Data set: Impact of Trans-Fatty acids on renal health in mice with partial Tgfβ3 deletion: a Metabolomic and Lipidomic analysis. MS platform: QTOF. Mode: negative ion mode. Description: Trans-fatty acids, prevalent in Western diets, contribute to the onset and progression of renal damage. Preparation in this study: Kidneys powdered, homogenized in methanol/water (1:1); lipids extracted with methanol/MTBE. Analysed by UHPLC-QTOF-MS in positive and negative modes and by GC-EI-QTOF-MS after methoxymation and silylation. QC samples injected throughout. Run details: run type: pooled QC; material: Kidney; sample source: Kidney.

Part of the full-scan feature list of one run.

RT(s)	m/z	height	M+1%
160	638.367	2.9e3	35
160	734.143	1.2e3	-
160	236.951	1.2e3	-
160	739.145	9.2e2	-
162	614.346	3.4e3	-
163	417.212	2.0e3	36
163	239.905	1.3e3	-
164	685.254	2.4e3	45
164	502.293	2.3e3	29
164	413.003	1.4e3	-
164	530.309	1.1e3	-
164	1035.662	1.1e3	52
165	606.320	1.9e3	33
165	676.307	1.2e3	-
165	253.923	1.1e3	-
166	606.040	2.9e3	-
166	671.277	1.2e3	-
166	670.288	1.1e3	-
166	684.408	1.0e3	-
166	352.867	9.4e2	-
167	330.031	1.8e3	-
167	640.255	1.1e3	-
167	281.968	1.0e3	-
168	543.340	1.0e3	-
169	752.434	1.6e3	40
169	367.232	1.3e3	-
170	180.919	1.4e3	-
170	138.945	1.2e3	-
171	147.965	1.8e3	-
171	295.993	1.2e3	-
172	415.226	1.0e3	-
174	594.341	3.1e3	43
174	620.356	1.3e3	-
174	257.008	1.0e3	-
176	528.309	2.0e3	-
176	650.368	1.6e3	45
176	409.237	1.4e3	-
177	682.393	1.1e3	46
177	615.350	1.0e3	-
177	423.274	8.9e2	-
178	623.217	1.3e3	-
178	576.331	1.2e3	40
179	391.225	3.2e3	25
179	578.219	1.8e3	34
179	576.267	1.3e3	-
179	696.409	1.3e3	-
179	680.379	1.0e3	-
180	271.228	2.1e3	28
180	664.383	2.1e3	47
180	269.212	1.2e3	-
180	447.274	9.2e2	-
180	536.164	8.9e2	-
181	546.192	2.1e3	31
181	363.177	1.3e3	-
182	666.395	2.6e3	34
182	698.424	1.9e3	39
183	639.396	2.2e3	40
183	634.369	1.4e3	-
183	488.163	1.2e3	-
183	150.914	9.0e2	-
184	498.193	3.3e3	30
184	522.192	3.2e3	32
184	353.209	2.2e3	-
184	552.331	1.8e3	-
184	262.915	1.1e3	-
184	469.239	1.0e3	-
185	634.335	1.4e3	-
185	473.284	1.1e3	-
186	220.976	3.2e3	-
186	512.164	1.2e3	-
186	618.316	9.5e2	48
190	528.310	3.2e3	33
191	466.295	1.5e3	-
192	221.974	9.0e2	-
193	102.934	1.3e3	-
194	690.397	1.5e3	-
195	474.192	2.5e3	-
195	365.236	2.5e3	-
195	610.372	2.4e3	40
195	438.298	2.2e3	31
195	706.428	1.2e3	56
195	504.271	1.1e3	-
196	235.925	1.4e3	-
196	176.979	1.1e3	-
197	229.874	9.1e2	-
198	206.988	2.8e3	-
199	554.346	1.7e3	36
199	715.367	1.4e3	43
199	616.360	1.0e3	48
201	123.005	1.4e3	-
202	248.965	9.7e2	-
203	578.346	2.4e3	-
203	711.417	1.7e3	46
203	618.339	1.3e3	-
203	376.950	9.3e2	-
204	180.917	1.4e3	-
204	253.217	1.3e3	-
204	435.252	1.2e3	-
204	363.194	1.0e3	-
205	389.194	1.9e3	-
